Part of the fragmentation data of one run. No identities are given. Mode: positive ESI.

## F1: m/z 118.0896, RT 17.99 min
|MZ|intensity|
|-----|-----|
|80.955|0.07|
|83.036|0.07|
|96.009|0.12|
|104.894|0.03|
|105.013|0.13|
|111.987|0.12|
|113.963|0.09|
|113.972|0.06|
|114.970|0.16|
|118.086|1.00|

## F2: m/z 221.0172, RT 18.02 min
|MZ|intensity|
|-----|-----|
|90.948|0.24|
|115.988|0.23|
|118.943|0.58|
|135.048|0.24|
|136.953|1.00|
|153.957|0.45|
|154.966|0.28|
|159.970|0.24|
|162.987|0.27|
|176.984|0.24|

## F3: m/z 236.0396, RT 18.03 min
|MZ|intensity|
|-----|-----|
|125.004|0.17|
|132.999|0.19|
|134.973|0.18|
|153.956|0.27|
|162.968|0.22|
|176.985|1.00|
|177.991|0.21|
|190.999|0.16|
|194.995|0.32|
|195.018|0.24|

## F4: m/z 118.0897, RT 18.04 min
|MZ|intensity|
|-----|-----|
|71.940|0.03|
|91.060|0.07|
|91.926|0.03|
|107.018|0.08|
|110.020|0.08|
|118.087|1.00|

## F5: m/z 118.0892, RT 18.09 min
|MZ|intensity|
|-----|-----|
|106.060|0.02|
|113.960|0.14|
|113.970|0.06|
|118.088|1.00|

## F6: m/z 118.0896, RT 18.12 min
|MZ|intensity|
|-----|-----|
|96.011|0.16|
|96.032|0.07|
|99.121|0.09|
|101.018|0.08|
|110.991|0.05|
|111.982|0.07|
|113.962|0.09|
|118.087|1.00|

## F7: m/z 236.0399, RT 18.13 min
|MZ|intensity|
|-----|-----|
|97.006|0.15|
|108.957|0.14|
|125.000|0.24|
|136.956|0.16|
|153.956|0.27|
|158.976|0.20|
|176.985|1.00|
|193.029|0.24|
|194.993|0.26|
|219.031|0.31|

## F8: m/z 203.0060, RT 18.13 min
|MZ|intensity|
|-----|-----|
|84.960|0.41|
|90.948|0.19|
|113.964|0.37|
|131.973|0.22|
|135.063|0.20|
|136.946|0.30|
|136.956|1.00|
|163.006|0.22|
|176.987|0.20|
|199.998|0.20|

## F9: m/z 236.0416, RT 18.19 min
|MZ|intensity|
|-----|-----|
|117.958|0.10|
|125.004|0.28|
|143.019|0.11|
|153.958|0.18|
|175.017|0.15|
|176.986|1.00|
|193.026|0.25|
|194.993|0.33|
|195.018|0.11|
|200.001|0.10|

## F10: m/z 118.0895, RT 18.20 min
|MZ|intensity|
|-----|-----|
|96.035|0.03|
|105.040|0.19|
|113.964|0.22|
|114.091|0.05|
|118.087|1.00|

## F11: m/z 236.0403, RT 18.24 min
|MZ|intensity|
|-----|-----|
|124.998|0.21|
|153.957|0.21|
|158.976|0.17|
|161.985|0.17|
|167.990|0.18|
|176.969|0.32|
|176.985|1.00|
|177.994|0.20|
|193.025|0.37|
|194.998|0.32|

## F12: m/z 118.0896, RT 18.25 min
|MZ|intensity|
|-----|-----|
|72.949|0.11|
|76.936|0.07|
|88.931|0.08|
|92.049|0.07|
|101.044|0.05|
|107.121|0.03|
|118.086|1.00|

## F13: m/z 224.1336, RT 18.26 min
|MZ|intensity|
|-----|-----|
|79.053|0.11|
|91.055|0.68|
|93.069|0.33|
|103.061|0.10|
|119.050|0.18|
|120.052|0.18|
|121.067|0.29|
|165.056|0.84|
|166.055|0.16|
|224.130|1.00|

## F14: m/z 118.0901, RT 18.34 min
|MZ|intensity|
|-----|-----|
|93.939|0.06|
|105.036|0.06|
|113.967|0.08|
|118.086|1.00|

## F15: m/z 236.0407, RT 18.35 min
|MZ|intensity|
|-----|-----|
|125.002|0.52|
|148.997|0.19|
|176.984|1.00|
|177.017|0.19|
|178.976|0.31|
|179.001|0.20|
|180.980|0.14|
|193.024|0.20|
|193.036|0.25|
|194.995|0.35|

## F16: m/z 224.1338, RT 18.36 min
|MZ|intensity|
|-----|-----|
|91.055|0.81|
|93.071|0.82|
|119.049|0.23|
|121.060|0.46|
|121.066|0.48|
|122.069|0.20|
|149.023|0.24|
|165.056|1.00|
|179.980|0.23|
|224.130|0.90|

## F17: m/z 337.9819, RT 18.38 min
|MZ|intensity|
|-----|-----|
|198.895|0.24|
|215.900|1.00|
|226.892|0.36|
|239.157|0.23|
|272.863|0.28|
|276.868|0.21|
|278.919|0.25|
|280.905|0.44|
|295.965|0.21|
|298.882|0.32|

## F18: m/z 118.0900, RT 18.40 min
|MZ|intensity|
|-----|-----|
|92.048|0.74|
|97.055|0.72|
|108.045|0.60|
|113.963|1.00|
|114.045|0.66|
|115.966|0.42|

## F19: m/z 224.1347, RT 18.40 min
|MZ|intensity|
|-----|-----|
|80.060|0.10|
|91.055|0.90|
|93.070|0.32|
|93.087|0.09|
|95.047|0.12|
|104.058|0.10|
|139.988|0.10|
|165.055|1.00|
|201.929|0.09|
|222.116|0.10|

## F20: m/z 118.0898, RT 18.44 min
|MZ|intensity|
|-----|-----|
|70.907|0.17|
|93.936|0.25|
|95.087|0.19|
|108.040|1.00|
|113.970|1.00|
|114.967|0.61|

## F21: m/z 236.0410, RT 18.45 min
|MZ|intensity|
|-----|-----|
|108.958|0.25|
|125.005|0.73|
|132.994|0.26|
|135.972|0.26|
|153.958|0.53|
|175.021|0.30|
|176.985|1.00|
|178.021|0.23|
|193.029|1.00|
|194.991|0.64|

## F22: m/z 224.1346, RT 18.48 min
|MZ|intensity|
|-----|-----|
|89.038|0.15|
|91.055|0.29|
|93.069|0.47|
|103.055|0.14|
|119.049|0.17|
|120.048|0.16|
|121.064|0.28|
|144.993|0.10|
|165.055|1.00|
|166.056|0.14|

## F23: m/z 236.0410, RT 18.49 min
|MZ|intensity|
|-----|-----|
|125.003|0.33|
|132.994|0.16|
|133.008|0.14|
|136.955|0.20|
|149.001|0.14|
|152.994|0.18|
|153.960|0.15|
|162.968|0.19|
|176.984|1.00|
|195.002|0.16|

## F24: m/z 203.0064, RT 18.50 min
|MZ|intensity|
|-----|-----|
|116.971|0.47|
|125.963|0.30|
|131.976|1.00|
|132.982|0.32|
|136.952|0.62|
|148.974|0.29|
|154.965|0.35|
|154.973|0.28|
|177.953|0.30|
|177.981|0.50|

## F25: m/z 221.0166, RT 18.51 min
|MZ|intensity|
|-----|-----|
|118.943|0.19|
|132.994|0.32|
|136.955|0.50|
|136.957|0.64|
|136.998|0.12|
|137.082|0.13|
|148.976|0.14|
|153.958|1.00|
|163.051|0.13|
|167.988|0.13|

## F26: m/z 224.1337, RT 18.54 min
|MZ|intensity|
|-----|-----|
|91.054|0.77|
|93.070|0.60|
|93.085|0.19|
|95.047|0.19|
|103.055|0.22|
|103.070|0.14|
|119.049|0.32|
|120.058|0.14|
|121.065|0.86|
|165.055|1.00|

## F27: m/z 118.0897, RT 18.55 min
|MZ|intensity|
|-----|-----|
|72.942|0.08|
|95.016|0.15|
|100.957|0.14|
|101.944|0.09|
|102.022|0.03|
|108.043|0.10|
|108.957|0.07|
|113.962|0.06|
|114.971|0.08|
|118.086|1.00|

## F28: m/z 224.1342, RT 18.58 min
|MZ|intensity|
|-----|-----|
|79.046|0.09|
|91.051|0.38|
|91.061|0.12|
|93.070|0.17|
|121.068|0.15|
|125.970|0.10|
|135.066|0.10|
|146.100|0.10|
|165.057|1.00|
|166.058|0.25|

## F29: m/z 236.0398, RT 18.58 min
|MZ|intensity|
|-----|-----|
|125.003|0.34|
|136.957|0.30|
|152.998|0.17|
|153.959|0.28|
|159.978|0.11|
|175.015|0.10|
|176.986|1.00|
|193.030|0.35|
|193.987|0.15|
|194.988|0.14|

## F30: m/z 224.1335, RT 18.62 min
|MZ|intensity|
|-----|-----|
|91.052|0.11|
|91.059|0.19|
|93.068|0.12|
|94.065|0.12|
|103.056|0.13|
|119.053|0.13|
|121.066|0.48|
|121.078|0.12|
|149.023|0.08|
|165.055|1.00|

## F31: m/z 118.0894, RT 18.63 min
|MZ|intensity|
|-----|-----|
|71.930|0.06|
|87.002|0.10|
|90.952|0.09|
|97.009|0.10|
|105.041|0.15|
|112.972|0.06|
|114.971|0.06|
|118.087|1.00|

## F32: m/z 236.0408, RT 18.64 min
|MZ|intensity|
|-----|-----|
|90.947|0.13|
|125.003|0.50|
|132.958|0.18|
|135.968|0.14|
|136.956|0.10|
|153.000|0.14|
|153.954|0.36|
|158.980|0.14|
|175.013|0.21|
|176.984|1.00|

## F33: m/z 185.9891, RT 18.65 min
|MZ|intensity|
|-----|-----|
|84.963|0.23|
|97.972|0.18|
|108.955|0.23|
|113.981|0.27|
|116.965|0.22|
|119.953|0.22|
|129.981|0.33|
|148.963|1.00|
|150.973|0.23|
|163.041|0.21|

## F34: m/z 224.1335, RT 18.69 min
|MZ|intensity|
|-----|-----|
|77.037|0.18|
|91.054|0.43|
|93.070|0.63|
|93.082|0.20|
|121.062|0.54|
|121.069|0.41|
|164.986|0.18|
|165.054|1.00|
|165.073|0.25|
|224.133|0.61|

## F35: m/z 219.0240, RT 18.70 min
|MZ|intensity|
|-----|-----|
|100.967|0.31|
|113.965|0.37|
|130.977|0.48|
|132.996|0.45|
|136.953|0.34|
|148.991|0.50|
|149.011|0.25|
|153.957|0.55|
|162.970|0.41|
|176.986|1.00|

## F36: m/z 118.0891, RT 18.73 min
|MZ|intensity|
|-----|-----|
|74.941|0.11|
|76.932|0.08|
|91.054|0.18|
|105.039|0.37|
|114.026|0.08|
|115.140|0.05|
|118.092|1.00|

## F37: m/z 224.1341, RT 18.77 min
|MZ|intensity|
|-----|-----|
|79.052|0.18|
|91.055|0.57|
|93.072|0.55|
|120.058|0.20|
|121.067|1.00|
|150.051|0.11|
|152.960|0.12|
|165.056|0.89|
|166.061|0.11|
|224.132|0.43|

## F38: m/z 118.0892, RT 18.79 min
|MZ|intensity|
|-----|-----|
|87.013|0.12|
|102.050|0.08|
|107.964|0.08|
|115.004|0.05|
|118.085|1.00|

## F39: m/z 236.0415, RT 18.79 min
|MZ|intensity|
|-----|-----|
|106.989|0.16|
|125.003|0.28|
|135.978|0.14|
|147.963|0.09|
|152.999|0.31|
|154.962|0.24|
|176.986|1.00|
|177.988|0.14|
|193.030|0.13|
|224.931|0.10|

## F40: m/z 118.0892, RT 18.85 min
|MZ|intensity|
|-----|-----|
|71.943|0.30|
|75.938|0.70|
|78.983|0.25|
|92.053|0.66|
|105.038|1.00|
|108.011|0.25|
|113.963|0.43|
|114.044|0.64|
|116.038|0.20|

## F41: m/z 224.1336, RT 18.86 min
|MZ|intensity|
|-----|-----|
|90.996|0.12|
|91.054|0.35|
|93.068|0.33|
|93.077|0.12|
|103.056|0.25|
|119.052|0.21|
|121.064|0.84|
|124.999|0.13|
|165.055|1.00|
|165.077|0.21|

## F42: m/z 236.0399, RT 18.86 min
|MZ|intensity|
|-----|-----|
|106.989|0.49|
|131.995|0.18|
|135.971|0.42|
|136.963|0.31|
|153.984|0.44|
|167.971|0.23|
|174.997|0.20|
|175.012|0.27|
|176.983|1.00|
|194.995|0.29|

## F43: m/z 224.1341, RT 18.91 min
|MZ|intensity|
|-----|-----|
|89.050|0.11|
|91.055|0.35|
|92.058|0.11|
|93.071|0.83|
|105.030|0.11|
|107.049|0.12|
|121.064|0.52|
|165.056|1.00|
|166.061|0.20|
|176.983|0.13|

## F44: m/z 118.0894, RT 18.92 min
|MZ|intensity|
|-----|-----|
|74.987|0.16|
|80.976|0.84|
|105.047|1.00|
|106.935|0.39|
|110.988|0.32|
|111.983|0.63|
|113.965|0.74|
|115.966|0.55|

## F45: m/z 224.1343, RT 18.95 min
|MZ|intensity|
|-----|-----|
|77.041|0.34|
|91.053|0.29|
|91.066|0.25|
|93.070|0.62|
|93.085|0.32|
|93.088|0.22|
|119.049|0.25|
|121.066|0.69|
|149.027|0.28|
|165.056|1.00|

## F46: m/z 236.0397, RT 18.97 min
|MZ|intensity|
|-----|-----|
|106.994|0.20|
|125.002|0.56|
|153.000|0.25|
|153.956|0.18|
|153.973|0.23|
|165.032|0.19|
|175.994|0.15|
|176.984|1.00|
|193.027|0.75|
|194.991|0.16|

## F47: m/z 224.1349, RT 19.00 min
|MZ|intensity|
|-----|-----|
|79.056|0.11|
|91.043|0.12|
|91.055|0.47|
|93.083|0.12|
|107.059|0.11|
|119.048|0.64|
|121.067|0.50|
|135.041|0.14|
|165.056|1.00|
|178.998|0.12|

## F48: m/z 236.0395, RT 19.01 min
|MZ|intensity|
|-----|-----|
|117.961|0.30|
|125.003|0.72|
|136.955|0.33|
|148.986|0.31|
|153.955|0.20|
|158.987|0.29|
|162.971|0.26|
|176.985|1.00|
|193.030|0.50|
|194.995|0.93|

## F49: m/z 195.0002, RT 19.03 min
|MZ|intensity|
|-----|-----|
|90.907|0.24|
|91.053|0.21|
|107.051|1.00|
|110.062|0.21|
|110.081|0.27|
|135.043|0.83|
|152.018|0.28|
|161.094|0.20|
|165.035|0.23|
|168.082|0.23|

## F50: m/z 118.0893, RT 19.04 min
|MZ|intensity|
|-----|-----|
|96.006|0.10|
|111.987|0.14|
|116.545|0.10|
|118.086|1.00|

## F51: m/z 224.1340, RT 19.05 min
|MZ|intensity|
|-----|-----|
|83.939|0.12|
|91.054|0.44|
|93.069|0.39|
|94.041|0.11|
|96.051|0.10|
|103.055|0.26|
|121.066|0.69|
|143.996|0.10|
|149.045|0.11|
|165.055|1.00|

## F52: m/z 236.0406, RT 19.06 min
|MZ|intensity|
|-----|-----|
|106.991|0.26|
|114.986|0.25|
|125.003|0.50|
|132.993|0.28|
|153.960|0.24|
|175.021|0.33|
|176.987|1.00|
|176.999|0.27|
|193.031|0.53|
|194.995|0.45|

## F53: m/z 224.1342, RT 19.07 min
|MZ|intensity|
|-----|-----|
|91.054|0.64|
|91.072|0.11|
|93.071|1.00|
|119.051|0.18|
|120.058|0.21|
|121.069|0.47|
|165.055|0.57|
|165.067|0.14|
|165.082|0.15|
|183.014|0.12|

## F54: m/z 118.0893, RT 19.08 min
|MZ|intensity|
|-----|-----|
|96.006|1.00|

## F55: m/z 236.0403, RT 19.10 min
|MZ|intensity|
|-----|-----|
|125.004|1.00|
|135.967|0.23|
|136.952|0.20|
|153.953|0.20|
|161.985|0.18|
|175.019|0.48|
|176.985|0.76|
|184.001|0.17|
|193.028|0.43|
|194.994|0.40|

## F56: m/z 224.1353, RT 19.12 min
|MZ|intensity|
|-----|-----|
|91.054|0.62|
|93.069|1.00|
|119.051|0.24|
|121.065|0.14|
|121.079|0.14|
|122.068|0.18|
|165.045|0.14|
|165.054|0.74|
|165.083|0.23|
|166.062|0.25|

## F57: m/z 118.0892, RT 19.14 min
|MZ|intensity|
|-----|-----|
|89.038|0.28|
|110.061|0.54|
|118.093|1.00|

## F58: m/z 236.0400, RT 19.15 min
|MZ|intensity|
|-----|-----|
|106.992|0.21|
|125.000|0.57|
|135.970|0.19|
|152.999|0.29|
|153.959|0.20|
|162.965|0.26|
|164.003|0.15|
|175.018|0.33|
|176.984|1.00|
|193.024|0.15|

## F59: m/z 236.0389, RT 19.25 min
|MZ|intensity|
|-----|-----|
|125.004|1.00|
|130.986|0.13|
|135.970|0.20|
|136.962|0.14|
|152.994|0.21|
|175.020|0.31|
|176.984|0.94|
|180.999|0.22|
|189.923|0.14|
|193.028|0.54|

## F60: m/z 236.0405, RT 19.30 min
|MZ|intensity|
|-----|-----|
|107.951|0.13|
|125.003|0.22|
|133.002|0.12|
|135.988|0.08|
|148.988|0.11|
|152.975|0.09|
|153.955|0.13|
|176.985|1.00|
|193.029|0.24|
|194.997|0.09|

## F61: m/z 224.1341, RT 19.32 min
|MZ|intensity|
|-----|-----|
|77.037|0.16|
|91.057|0.37|
|91.069|0.13|
|92.061|0.14|
|93.069|1.00|
|119.051|0.14|
|121.066|0.40|
|165.054|0.68|
|176.976|0.12|
|178.123|0.19|

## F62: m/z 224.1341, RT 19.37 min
|MZ|intensity|
|-----|-----|
|91.053|0.23|
|93.070|0.95|
|121.068|0.52|
|122.036|0.12|
|153.005|0.16|
|164.044|0.10|
|165.055|0.83|
|165.089|0.17|
|166.061|0.12|
|224.133|1.00|

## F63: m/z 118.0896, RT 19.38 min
|MZ|intensity|
|-----|-----|
|75.924|0.08|
|90.945|0.12|
|93.031|0.07|
|105.039|0.18|
|111.967|0.07|
|113.967|0.11|
|118.086|1.00|

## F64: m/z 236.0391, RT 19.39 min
|MZ|intensity|
|-----|-----|
|79.000|0.35|
|125.003|1.00|
|126.977|0.24|
|132.996|0.32|
|135.969|0.37|
|153.955|0.69|
|176.982|0.70|
|193.028|0.87|
|194.995|0.36|
|226.894|0.30|

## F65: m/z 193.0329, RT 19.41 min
|MZ|intensity|
|-----|-----|
|97.009|0.23|
|107.049|0.44|
|125.001|0.50|
|133.053|0.22|
|135.044|1.00|
|135.068|0.46|
|138.066|0.39|
|149.111|0.22|
|163.155|0.22|
|164.982|0.24|

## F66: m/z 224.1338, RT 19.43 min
|MZ|intensity|
|-----|-----|
|91.054|0.42|
|93.068|0.44|
|119.047|0.31|
|121.065|0.39|
|132.966|0.11|
|163.039|0.13|
|165.054|1.00|
|166.055|0.17|
|178.123|0.10|
|222.116|0.12|

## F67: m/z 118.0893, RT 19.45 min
|MZ|intensity|
|-----|-----|
|105.039|0.10|
|112.048|0.09|
|118.086|1.00|

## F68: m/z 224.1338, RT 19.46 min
|MZ|intensity|
|-----|-----|
|77.046|0.16|
|91.054|0.77|
|93.070|0.45|
|119.048|0.40|
|121.065|0.75|
|122.039|0.16|
|128.963|0.15|
|165.053|1.00|
|165.067|0.54|
|176.035|0.18|

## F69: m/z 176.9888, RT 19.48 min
|MZ|intensity|
|-----|-----|
|83.015|0.21|
|88.931|0.24|
|88.968|0.23|
|125.002|1.00|
|132.991|0.26|
|135.957|0.20|
|137.039|0.75|
|137.969|0.17|
|152.992|0.30|
|153.955|0.22|

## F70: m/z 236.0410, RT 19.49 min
|MZ|intensity|
|-----|-----|
|117.957|0.27|
|125.004|0.78|
|125.016|0.30|
|151.962|0.31|
|175.016|0.35|
|176.988|1.00|
|177.989|0.74|
|193.026|0.57|
|193.056|0.27|
|194.998|0.44|

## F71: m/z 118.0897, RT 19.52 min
|MZ|intensity|
|-----|-----|
|74.898|0.15|
|86.999|1.00|
|114.040|0.85|
|114.969|0.42|

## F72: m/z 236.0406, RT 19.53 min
|MZ|intensity|
|-----|-----|
|90.948|0.17|
|125.004|0.64|
|133.005|0.27|
|143.007|0.16|
|152.999|0.24|
|153.954|0.29|
|163.976|0.18|
|176.985|1.00|
|193.030|0.21|
|195.012|0.15|

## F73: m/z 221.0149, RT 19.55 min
|MZ|intensity|
|-----|-----|
|113.965|0.16|
|125.965|0.30|
|130.008|0.16|
|135.041|0.16|
|136.954|1.00|
|150.963|0.17|
|153.054|0.19|
|153.959|0.67|
|165.027|0.17|
|177.982|0.30|

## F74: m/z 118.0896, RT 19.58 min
|MZ|intensity|
|-----|-----|
|71.249|0.02|
|77.224|0.02|
|93.729|0.02|
|113.423|0.08|
|118.087|1.00|

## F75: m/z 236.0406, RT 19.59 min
|MZ|intensity|
|-----|-----|
|118.086|0.21|
|125.002|0.32|
|125.019|0.25|
|136.952|0.21|
|153.000|0.53|
|153.955|0.32|
|175.015|0.50|
|176.987|1.00|
|193.036|0.42|
|194.993|0.19|

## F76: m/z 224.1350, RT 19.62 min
|MZ|intensity|
|-----|-----|
|77.044|0.13|
|91.054|0.64|
|93.072|0.46|
|118.042|0.20|
|120.063|0.16|
|121.065|0.61|
|135.042|0.16|
|149.023|0.14|
|165.054|1.00|
|222.112|0.21|

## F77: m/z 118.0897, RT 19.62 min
|MZ|intensity|
|-----|-----|
|70.496|0.02|
|89.342|0.03|
|118.086|1.00|

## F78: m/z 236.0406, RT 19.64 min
|MZ|intensity|
|-----|-----|
|97.005|0.15|
|106.994|0.25|
|123.084|0.22|
|125.005|0.73|
|175.017|0.30|
|176.012|0.16|
|176.987|1.00|
|193.028|0.44|
|194.996|0.36|
|195.028|0.15|

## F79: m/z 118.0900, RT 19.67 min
|MZ|intensity|
|-----|-----|
|105.041|0.14|
|113.962|0.12|
|114.055|0.14|
|118.087|1.00|

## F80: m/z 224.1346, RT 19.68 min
|MZ|intensity|
|-----|-----|
|91.054|0.59|
|93.069|0.58|
|121.066|1.00|
|121.139|0.11|
|122.037|0.14|
|122.072|0.26|
|123.080|0.13|
|165.055|0.93|
|165.071|0.35|
|196.951|0.11|

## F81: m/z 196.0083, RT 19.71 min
|MZ|intensity|
|-----|-----|
|97.014|0.33|
|107.049|0.56|
|107.143|0.18|
|135.048|1.00|
|135.050|0.70|
|136.043|0.22|
|153.961|0.16|
|167.024|0.15|
|194.119|0.21|
|194.136|0.21|

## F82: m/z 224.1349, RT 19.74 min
|MZ|intensity|
|-----|-----|
|91.055|0.36|
|93.069|0.37|
|93.075|0.27|
|103.054|0.16|
|119.054|0.18|
|121.067|0.52|
|165.054|1.00|
|174.982|0.11|
|184.972|0.14|
|224.132|0.38|

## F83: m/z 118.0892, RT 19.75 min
|MZ|intensity|
|-----|-----|
|113.962|0.05|
|114.044|0.11|
|118.086|1.00|

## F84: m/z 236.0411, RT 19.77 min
|MZ|intensity|
|-----|-----|
|97.008|0.21|
|125.001|1.00|
|152.999|0.38|
|153.959|0.37|
|162.966|0.21|
|167.001|0.18|
|175.015|0.37|
|176.988|0.60|
|193.030|0.77|
|195.011|0.29|

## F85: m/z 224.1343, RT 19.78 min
|MZ|intensity|
|-----|-----|
|91.054|0.16|
|92.058|0.09|
|93.069|1.00|
|119.052|0.22|
|121.065|0.32|
|121.076|0.24|
|165.052|0.58|
|165.075|0.09|
|178.131|0.09|
|179.962|0.10|

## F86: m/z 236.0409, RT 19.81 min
|MZ|intensity|
|-----|-----|
|125.004|0.41|
|135.970|0.17|
|136.953|0.31|
|148.019|0.16|
|176.985|1.00|
|177.991|0.18|
|193.030|0.26|
|194.032|0.16|
|194.997|0.24|
|200.004|0.14|

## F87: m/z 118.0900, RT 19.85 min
|MZ|intensity|
|-----|-----|
|73.938|0.17|
|87.003|0.24|
|102.053|0.21|
|108.958|0.21|
|118.088|1.00|

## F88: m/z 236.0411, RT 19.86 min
|MZ|intensity|
|-----|-----|
|125.003|0.78|
|132.996|0.21|
|135.954|0.25|
|135.971|0.43|
|153.957|0.40|
|162.978|0.26|
|176.986|1.00|
|177.000|0.20|
|177.016|0.21|
|193.027|0.52|

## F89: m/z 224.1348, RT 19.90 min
|MZ|intensity|
|-----|-----|
|79.056|0.11|
|91.054|0.32|
|93.070|1.00|
|110.069|0.11|
|121.065|0.20|
|125.004|0.11|
|128.965|0.10|
|165.054|0.68|
|166.060|0.19|
|167.061|0.17|

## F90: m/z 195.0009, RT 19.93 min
|MZ|intensity|
|-----|-----|
|95.049|0.19|
|106.992|0.15|
|107.050|0.47|
|125.006|0.20|
|131.053|0.21|
|131.972|0.18|
|135.046|1.00|
|136.043|0.21|
|153.955|0.41|
|176.073|0.22|

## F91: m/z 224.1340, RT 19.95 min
|MZ|intensity|
|-----|-----|
|91.054|0.51|
|91.072|0.12|
|93.069|0.68|
|121.066|0.57|
|148.079|0.11|
|159.942|0.10|
|165.055|1.00|
|165.067|0.20|
|166.058|0.23|
|172.089|0.11|

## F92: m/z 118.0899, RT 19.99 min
|MZ|intensity|
|-----|-----|
|101.968|0.23|
|102.056|0.16|
|102.092|0.18|
|105.036|0.27|
|118.088|1.00|

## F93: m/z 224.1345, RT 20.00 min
|MZ|intensity|
|-----|-----|
|79.055|0.14|
|91.056|0.56|
|93.070|1.00|
|103.055|0.19|
|107.049|0.24|
|121.065|0.19|
|135.086|0.15|
|149.027|0.15|
|165.055|0.82|
|222.111|0.25|

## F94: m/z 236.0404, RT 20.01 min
|MZ|intensity|
|-----|-----|
|106.990|0.16|
|125.001|0.56|
|148.990|0.25|
|153.000|0.13|
|175.016|0.25|
|176.986|1.00|
|177.036|0.13|
|193.028|0.26|
|195.011|0.23|
|197.005|0.15|

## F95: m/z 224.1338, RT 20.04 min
|MZ|intensity|
|-----|-----|
|77.038|0.13|
|91.053|0.87|
|93.069|0.83|
|93.081|0.13|
|95.050|0.12|
|119.053|0.23|
|121.072|0.12|
|121.081|0.21|
|165.055|1.00|
|222.103|0.14|

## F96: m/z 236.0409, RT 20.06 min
|MZ|intensity|
|-----|-----|
|97.009|0.26|
|106.993|0.46|
|125.003|0.60|
|125.018|0.25|
|132.995|0.27|
|153.954|0.55|
|175.015|0.27|
|176.986|1.00|
|193.032|0.67|
|194.992|0.62|

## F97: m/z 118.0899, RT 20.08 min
|MZ|intensity|
|-----|-----|
|106.125|0.11|
|108.901|0.56|
|113.962|1.00|
